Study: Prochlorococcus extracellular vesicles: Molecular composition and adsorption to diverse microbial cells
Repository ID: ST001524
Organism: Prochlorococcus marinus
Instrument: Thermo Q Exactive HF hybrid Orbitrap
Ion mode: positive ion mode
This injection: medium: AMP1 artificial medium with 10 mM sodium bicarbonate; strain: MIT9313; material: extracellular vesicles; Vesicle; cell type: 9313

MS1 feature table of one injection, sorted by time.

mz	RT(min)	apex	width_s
156.113	21.89	4.0e4	73
84.045	21.90	6.2e4	178
95.050	21.90	4.6e4	76
190.050	21.90	4.0e4	21
133.061	21.90	3.7e4	33
154.990	21.92	1.1e5	142
89.035	21.92	6.2e4	112
212.164	21.92	3.8e4	52
452.842	21.93	1.7e5	31
210.058	21.93	6.5e4	129
207.073	21.93	3.9e4	17
165.077	21.95	8.8e4	158
437.868	21.95	7.7e4	113
87.056	21.96	5.1e5	426
137.082	21.96	4.6e5	522
112.051	21.96	2.8e5	334
163.133	21.96	2.2e5	261
202.109	21.98	1.0e5	390
144.102	21.98	3.7e4	87
159.066	21.98	3.7e4	43
167.061	21.98	3.6e4	34
169.072	22.00	5.1e4	237
135.077	22.01	4.3e4	34
234.956	22.01	4.2e4	88
144.081	22.01	3.6e4	10
128.093	22.01	3.6e4	8
515.840	22.03	1.2e5	175
100.059	22.03	4.6e4	98
676.769	22.04	1.2e5	105
93.022	22.04	5.5e4	206
202.180	22.04	4.1e4	93
152.039	22.04	3.7e4	17
177.096	22.04	3.7e4	42
128.118	22.06	1.8e5	8
395.893	22.06	1.8e5	86
380.917	22.06	1.0e5	171
692.745	22.06	8.1e4	27
196.017	22.06	8.0e4	169
594.770	22.06	5.5e4	28
678.769	22.06	4.3e4	16
194.092	22.06	4.1e4	24
113.046	22.06	3.6e4	28
381.913	22.07	8.6e4	174
460.846	22.07	5.4e4	56
86.080	22.07	5.2e4	16
126.074	22.07	4.2e4	24
174.077	22.07	3.7e4	22
172.133	22.07	3.6e4	14
284.988	22.07	3.6e4	16
714.727	22.09	6.8e4	24
167.082	22.09	4.1e4	48
443.913	22.09	3.8e4	17
474.823	22.12	1.5e5	27
578.792	22.12	1.0e5	53
299.949	22.12	4.7e4	56
157.108	22.12	4.2e4	29
120.085	22.12	4.0e4	10
146.081	22.12	3.6e4	8
537.821	22.14	4.5e4	20
736.709	22.14	4.0e4	7
818.700	22.14	3.8e4	11
187.126	22.15	3.7e4	27
102.055	22.17	5.1e4	157
297.916	22.18	1.4e5	244
104.082	22.18	1.1e5	65
521.845	22.18	7.5e4	34
137.980	22.18	4.4e4	50
322.965	22.20	4.3e5	389
458.848	22.20	3.7e5	29
281.938	22.20	1.3e5	131
698.753	22.20	1.3e5	19
496.804	22.20	1.0e5	39
110.060	22.20	9.8e4	642
556.827	22.20	8.5e4	21
464.894	22.20	6.6e4	31
360.871	22.20	5.0e4	26
257.930	22.20	4.6e4	48
403.895	22.20	4.2e4	22
344.935	22.20	3.7e4	26
578.808	22.22	1.2e5	23
400.904	22.22	4.2e4	30
401.898	22.23	2.6e5	52
480.828	22.23	2.4e5	47
417.874	22.23	7.2e4	27
256.899	22.23	4.1e4	26
338.902	22.25	6.4e4	49
318.861	22.28	3.6e4	18
543.826	22.30	6.1e4	42
398.828	22.30	5.9e4	45
261.961	22.30	3.6e4	10
238.894	22.30	3.6e4	26
384.927	22.31	6.2e4	46
122.097	22.33	3.6e4	17
155.118	22.33	3.5e4	41
616.765	22.34	5.1e4	44
126.074	22.34	3.9e4	15
113.091	22.36	9.9e4	272
178.109	22.36	4.9e4	14
736.721	22.36	4.4e4	8
152.039	22.36	3.8e4	27
